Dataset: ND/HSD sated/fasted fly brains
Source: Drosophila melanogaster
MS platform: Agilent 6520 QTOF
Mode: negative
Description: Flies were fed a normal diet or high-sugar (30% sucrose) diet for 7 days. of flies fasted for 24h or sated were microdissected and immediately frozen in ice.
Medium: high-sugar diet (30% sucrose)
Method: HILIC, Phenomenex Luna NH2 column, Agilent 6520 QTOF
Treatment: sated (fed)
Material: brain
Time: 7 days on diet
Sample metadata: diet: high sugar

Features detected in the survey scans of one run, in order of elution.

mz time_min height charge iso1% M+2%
361.253 2.33 7.3e2 - - -
240.061 2.33 7.2e2 - - -
291.217 2.37 9.0e2 - - -
389.256 2.42 1.7e3 - - -
395.214 2.42 1.5e3 - - -
407.202 2.42 8.4e2 - - -
326.237 2.43 1.3e3 - - -
129.091 2.43 1.0e3 - - -
409.208 2.45 1.2e3 - - -
538.519 2.45 7.3e2 - - -
366.234 2.47 1.2e3 - - -
247.045 2.47 1.0e3 - - -
232.923 2.48 1.3e3 - - -
715.513 2.50 9.3e2 - - -
168.962 2.50 8.3e2 - - -
256.237 2.50 7.0e2 - - -
409.310 2.52 1.4e3 - - -
155.948 2.52 1.0e3 - - -
177.067 2.52 8.0e2 - - -
281.415 2.52 7.6e2 - - -
396.213 2.52 7.5e2 - - -
211.134 2.53 2.7e3 - - -
958.971 2.53 1.5e3 - - -
181.135 2.53 1.3e3 - - -
174.955 2.53 1.2e3 - - -
691.976 2.53 1.2e3 - - -
292.892 2.53 8.5e2 - - -
258.918 2.53 8.3e2 - - -
1010.026 2.53 7.8e2 - - -
239.063 2.53 7.2e2 - - -
136.936 2.55 2.4e3 - - -
482.328 2.55 2.2e3 - - -
326.232 2.55 1.1e3 - - -
179.077 2.55 1.0e3 - - -
940.002 2.55 8.6e2 - - -
329.248 2.55 8.1e2 - - -
336.895 2.55 7.2e2 - - -
121.029 2.57 1.4e3 - - -
200.135 2.57 9.4e2 - - -
386.256 2.57 8.2e2 - - -
161.028 2.57 8.0e2 - - -
208.076 2.57 7.2e2 - - -
143.107 2.58 2.2e3 - - -
212.075 2.58 1.6e3 - - -
112.985 2.58 8.7e2 - - -
867.002 2.58 8.3e2 - - -
1002.924 2.60 2.7e3 1 19 -
1015.985 2.60 2.4e3 1 38 -
969.001 2.60 1.8e3 - - -
699.497 2.60 1.8e3 - - -
178.087 2.60 1.7e3 - - -
115.076 2.60 1.4e3 - - -
727.991 2.60 1.4e3 - - -
796.547 2.60 1.1e3 - - -
1034.992 2.60 9.4e2 - - -
206.161 2.60 8.6e2 - - -
855.977 2.60 8.5e2 - - -
211.045 2.60 8.4e2 - - -
723.495 2.60 8.0e2 - - -
849.606 2.60 7.4e2 - - -
333.134 2.60 7.2e2 - - -
136.016 2.62 1.7e3 - - -
697.484 2.62 1.7e3 - - -
795.551 2.62 1.4e3 - - -
812.539 2.62 1.2e3 1 69 -
236.178 2.62 1.1e3 - - -
830.585 2.62 1.1e3 1 59 84
673.479 2.62 9.4e2 1 42 -
1042.040 2.62 8.9e2 - - -
725.511 2.62 8.4e2 - - -
782.562 2.62 7.8e2 - - -
92.026 2.62 7.8e2 - - -
866.004 2.62 7.7e2 - - -
994.035 2.62 7.4e2 - - -
344.241 2.62 7.2e2 - - -
794.009 2.62 7.1e2 - - -
303.203 2.63 2.5e3 - - -
838.559 2.63 1.7e3 1 61 -
230.092 2.63 1.2e3 - - -
804.572 2.63 1.2e3 1 78 -
828.576 2.63 1.2e3 - - -
756.559 2.63 1.1e3 - - -
429.333 2.63 8.8e2 - - -
279.171 2.63 8.1e2 - - -
317.215 2.63 7.9e2 - - -
803.563 2.63 7.6e2 - - -
401.302 2.65 1.9e3 - - -
764.529 2.65 1.8e3 1 50 99
830.601 2.65 1.1e3 1 60 -
1031.981 2.65 9.1e2 - - -
852.542 2.65 8.5e2 - - -
807.994 2.65 7.8e2 - - -
217.100 2.65 7.7e2 - - -
506.321 2.67 1.2e3 - - -
121.033 2.67 7.8e2 - - -
478.293 2.68 2.3e3 1 38 -
279.245 2.68 2.1e3 - - -
283.268 2.68 1.9e3 - - -
171.137 2.68 1.8e3 - - -
616.328 2.68 1.7e3 - - -
504.308 2.68 1.6e3 - - -
480.310 2.68 1.4e3 - - -
459.250 2.68 9.6e2 - - -
505.317 2.68 9.2e2 - - -
455.217 2.68 8.1e2 - - -
399.249 2.68 7.7e2 - - -
429.202 2.68 7.2e2 - - -
409.234 2.70 1.9e3 - - -
388.260 2.70 1.9e3 - - -
588.297 2.70 1.8e3 - - -
614.314 2.70 1.8e3 - - -
526.315 2.70 1.6e3 - - -
253.215 2.70 1.4e3 - - -
431.223 2.70 1.1e3 - - -
457.230 2.70 7.6e2 - - -
373.114 2.72 2.3e3 - - -
364.212 2.72 1.7e3 - - -
590.309 2.72 1.1e3 - - -
530.298 2.72 9.0e2 - - -
324.220 2.72 8.4e2 - - -
120.038 2.72 7.6e2 - - -
176.983 2.72 7.3e2 - - -
193.065 2.73 1.0e3 - - -
194.079 2.73 9.5e2 - - -
349.068 2.75 1.6e3 - - -
319.154 2.75 7.3e2 - - -
248.974 2.77 1.9e3 - - -
156.946 2.77 8.3e2 - - -
515.311 2.77 7.5e2 - - -
623.571 2.78 2.1e3 - - -
784.498 2.78 1.4e3 - - -
232.919 2.80 8.2e2 - - -
810.534 2.82 8.7e2 - - -
826.518 2.83 1.2e3 - - -
752.555 2.85 1.1e3 1 73 -
466.328 2.85 7.6e2 - - -
283.264 2.87 1.9e3 - - -
674.511 2.88 1.5e3 1 41 -
676.526 2.88 1.4e3 1 37 -
824.512 2.88 9.5e2 1 54 -
800.492 2.90 1.3e3 - - -
822.506 2.90 7.3e2 - - -
684.461 2.92 1.1e3 - - -
662.475 2.93 1.9e3 1 57 -
798.495 2.93 1.4e3 - - -
796.481 2.95 8.0e2 - - -
270.879 2.97 1.1e3 - - -
212.075 2.98 7.2e2 - - -
635.408 3.00 1.3e3 1 59 -
623.571 3.00 1.3e3 - - -
205.159 3.02 1.1e3 - - -
624.566 3.02 9.4e2 - - -
98.952 3.02 7.6e2 - - -
278.248 3.03 2.3e3 - - -
194.939 3.03 1.5e3 - - -
264.161 3.03 7.4e2 - - -
473.304 3.05 2.5e3 1 38 -
282.273 3.05 8.0e2 - - -
208.070 3.07 9.7e2 - - -
141.016 3.07 8.3e2 - - -
232.923 3.10 1.2e3 - - -
194.941 3.10 1.2e3 - - -
697.302 3.10 1.0e3 - - -
210.913 3.10 1.0e3 - - -
176.928 3.10 7.7e2 - - -
609.382 3.12 1.1e3 - - -
709.525 3.15 1.5e3 - - -
282.277 3.15 8.3e2 - - -
681.492 3.17 1.5e3 1 39 22
691.966 3.18 1.0e3 - - -
1042.044 3.18 8.7e2 - - -
459.290 3.22 7.0e2 - - -
527.305 3.23 1.1e3 - - -
653.462 3.25 7.6e2 - - -
703.544 3.27 1.6e3 - - -
235.181 3.27 1.4e3 - - -
697.293 3.27 1.1e3 - - -
564.540 3.27 7.4e2 - - -
629.466 3.28 2.7e3 1 39 -
603.450 3.28 1.5e3 1 29 -
563.550 3.28 7.9e2 - - -
176.982 3.28 7.3e2 - - -
677.524 3.30 1.3e3 1 44 -
134.047 3.30 1.0e3 - - -
349.247 3.30 1.0e3 1 36 -
279.241 3.30 7.3e2 - - -
596.332 3.32 2.3e3 1 43 -
1001.247 3.32 1.4e3 1 69 32
611.487 3.32 1.1e3 1 49 -
363.238 3.32 1.0e3 - - -
193.057 3.32 7.2e2 - - -
494.360 3.33 1.3e3 - - -
151.052 3.33 7.6e2 - - -
599.527 3.37 8.7e2 - - -
506.326 3.38 1.2e3 - - -
363.242 3.38 9.0e2 - - -
508.337 3.40 9.7e2 - - -
247.047 3.42 9.4e2 - - -
600.520 3.42 7.6e2 - - -
243.062 3.43 2.2e3 - - -
258.920 3.43 1.0e3 - - -
281.034 3.45 1.6e3 - - -
502.290 3.45 1.1e3 - - -
210.917 3.45 9.7e2 - - -
789.579 3.48 7.6e2 - - -
227.199 3.48 7.4e2 - - -
560.294 3.50 7.1e2 - - -
775.532 3.52 2.1e3 1 46 -
679.589 3.52 7.9e2 - - -
538.263 3.52 7.1e2 - - -
500.275 3.53 2.6e3 1 40 -
771.505 3.53 1.3e3 - - -
794.496 3.53 7.2e2 1 58 -
804.398 3.55 2.5e3 1 63 -
536.246 3.55 1.2e3 - - -
516.249 3.55 1.0e3 - - -
627.556 3.57 9.7e2 - - -
955.580 3.57 7.4e2 1 60 -
578.255 3.57 7.1e2 - - -
767.523 3.58 1.5e3 - - -
514.234 3.58 1.1e3 - - -
794.512 3.58 8.1e2 - - -
768.533 3.60 1.4e3 1 61 -
464.282 3.60 9.3e2 - - -
552.229 3.62 9.4e2 - - -
249.033 3.62 7.3e2 - - -
356.135 3.63 8.5e2 - - -
270.882 3.63 7.5e2 - - -
349.241 3.65 2.7e3 1 22 -
534.239 3.65 1.2e3 - - -
174.954 3.65 1.1e3 - - -
208.068 3.65 1.0e3 - - -
733.593 3.65 8.7e2 - - -
212.074 3.65 8.2e2 - - -
558.277 3.65 8.2e2 - - -
467.327 3.67 1.5e3 - - -
192.902 3.67 1.1e3 - - -
550.216 3.67 9.5e2 - - -
217.030 3.68 1.8e3 - - -
545.469 3.68 1.2e3 1 46 -
196.036 3.68 1.2e3 - - -
270.879 3.68 1.1e3 - - -
488.220 3.68 8.3e2 - - -
176.984 3.68 8.0e2 - - -
409.262 3.70 2.6e3 1 24 -
732.589 3.70 2.2e3 - - -
285.099 3.70 1.9e3 - - -
473.273 3.70 1.5e3 - - -
454.284 3.70 1.4e3 - - -
820.394 3.70 1.3e3 1 47 -
242.077 3.70 1.1e3 - - -
247.044 3.70 1.1e3 - - -
336.897 3.70 1.1e3 - - -
497.310 3.70 9.1e2 - - -
508.220 3.70 9.0e2 - - -
496.242 3.70 8.3e2 - - -
365.236 3.72 2.7e3 1 31 -
439.272 3.72 2.6e3 1 24 -
472.244 3.72 2.2e3 - - -
704.557 3.72 2.1e3 1 51 -
116.962 3.72 1.7e3 - - -
997.020 3.72 1.2e3 - - -
199.169 3.72 1.0e3 - - -
507.508 3.72 8.9e2 - - -
691.971 3.72 8.8e2 - - -
208.933 3.72 8.4e2 - - -
330.979 3.72 7.2e2 - - -
483.299 3.73 1.6e3 - - -
480.482 3.73 1.5e3 - - -
718.526 3.73 8.5e2 - - -
527.324 3.73 7.7e2 - - -
352.223 3.75 9.4e2 - - -
233.045 3.75 7.2e2 - - -
438.258 3.77 9.1e2 - - -
465.463 3.78 2.3e3 1 40 -
424.245 3.80 1.5e3 - - -
729.351 3.80 1.5e3 - - -
660.249 3.80 1.1e3 1 49 -
569.263 3.83 8.8e2 - - -
719.513 3.83 7.3e2 - - -
382.236 3.85 2.6e3 - - -
659.246 3.85 2.4e3 - - -
569.271 3.87 8.4e2 - - -
730.355 3.87 7.6e2 - - -
513.309 3.88 1.8e3 - - -
383.232 3.88 1.0e3 - - -
475.354 3.88 9.6e2 - - -
557.334 3.90 1.2e3 - - -
494.468 3.90 7.7e2 2 35 -
425.423 3.92 1.3e3 - - -
377.234 3.92 1.0e3 - - -
793.502 3.92 7.6e2 - - -
495.452 3.92 7.4e2 - - -
601.358 3.93 7.5e2 - - -
717.526 3.97 2.6e3 - - -
409.228 3.97 1.8e3 - - -
481.301 3.97 7.1e2 - - -
467.145 3.98 1.5e3 - - -
557.339 3.98 9.6e2 - - -
368.976 3.98 9.2e2 - - -
721.502 4.00 1.4e3 - - -
479.471 4.02 1.3e3 - - -
242.077 4.02 1.3e3 - - -
132.936 4.02 9.5e2 - - -
459.394 4.02 8.9e2 - - -
969.001 4.02 8.7e2 - - -
177.042 4.02 8.6e2 - - -
186.973 4.02 7.1e2 - - -
455.268 4.03 2.4e3 1 28 -
411.385 4.03 2.2e3 1 36 -
499.291 4.03 1.9e3 1 41 -
141.016 4.03 1.4e3 - - -
739.509 4.03 1.4e3 - - -
210.916 4.03 1.1e3 - - -
689.543 4.03 9.0e2 - - -
247.047 4.03 8.9e2 - - -
233.046 4.03 7.5e2 - - -
421.404 4.05 2.6e3 1 23 -
529.305 4.05 1.7e3 1 24 -
543.320 4.05 9.5e2 - - -
717.504 4.07 2.5e3 1 42 -
431.362 4.07 1.0e3 1 37 -
281.251 4.08 9.2e2 - - -
736.487 4.08 7.2e2 - - -
349.205 4.10 2.7e3 1 28 -
1042.042 4.10 9.5e2 - - -
513.164 4.12 2.4e3 1 32 23
573.327 4.12 8.2e2 - - -
98.951 4.12 7.2e2 - - -
383.355 4.17 2.6e3 - - -
437.403 4.18 2.7e3 - - -
342.198 4.18 8.6e2 - - -
305.197 4.18 7.8e2 - - -
463.345 4.22 1.3e3 1 38 -
268.149 4.22 1.0e3 - - -
384.356 4.22 8.4e2 - - -
403.334 4.25 1.2e3 - - -
354.202 4.25 1.0e3 - - -
365.178 4.27 8.6e2 - - -
501.148 4.28 1.4e3 1 34 -
409.164 4.28 1.0e3 - - -
410.377 4.32 7.9e2 - - -
156.946 4.33 1.1e3 - - -
210.921 4.33 9.4e2 - - -
958.970 4.33 8.5e2 - - -
365.341 4.35 2.5e3 1 29 -
717.524 4.35 1.5e3 - - -
577.125 4.35 9.6e2 - - -
383.143 4.35 8.9e2 - - -
176.928 4.35 7.6e2 - - -
477.164 4.37 2.2e3 1 30 23
251.132 4.37 1.8e3 - - -
174.954 4.37 1.3e3 - - -
193.054 4.37 1.3e3 - - -
247.046 4.37 1.1e3 - - -
355.324 4.37 9.2e2 - - -
233.042 4.37 7.5e2 - - -
138.939 4.37 7.3e2 - - -
285.098 4.38 1.8e3 - - -
435.314 4.38 1.6e3 - - -
258.919 4.38 1.1e3 - - -
395.152 4.38 1.1e3 - - -
314.168 4.40 2.2e3 - - -
563.109 4.40 1.5e3 1 38 -
307.188 4.40 1.0e3 - - -
411.125 4.40 8.9e2 - - -
667.300 4.40 8.1e2 - - -
337.194 4.42 1.7e3 - - -
351.167 4.45 8.9e2 - - -
321.207 4.47 1.2e3 - - -
341.332 4.48 2.6e3 - - -
1000.923 4.48 2.5e3 - - -
691.973 4.48 1.6e3 - - -
235.181 4.48 1.1e3 - - -
1030.013 4.48 9.6e2 - - -
654.295 4.48 7.2e2 - - -
181.072 4.50 1.2e3 - - -
1031.977 4.52 7.4e2 - - -
689.547 4.52 7.2e2 - - -
337.311 4.53 2.1e3 - - -
237.113 4.53 7.3e2 - - -
176.982 4.55 1.1e3 - - -
361.006 4.55 7.4e2 - - -
744.549 4.57 2.2e3 - - -
381.349 4.57 1.9e3 - - -
527.109 4.57 8.0e2 - - -
129.092 4.57 7.8e2 - - -
291.196 4.57 7.4e2 - - -
639.268 4.58 1.4e3 - - -
291.200 4.58 7.8e2 - - -
209.072 4.58 7.7e2 - - -
112.984 4.58 7.4e2 - - -
186.972 4.58 7.1e2 - - -
323.171 4.60 2.6e3 - - -
285.099 4.60 2.3e3 - - -
181.070 4.60 7.7e2 - - -
617.283 4.62 1.2e3 - - -
451.133 4.62 1.2e3 1 33 -
285.045 4.63 9.3e2 - - -
407.280 4.63 8.4e2 - - -
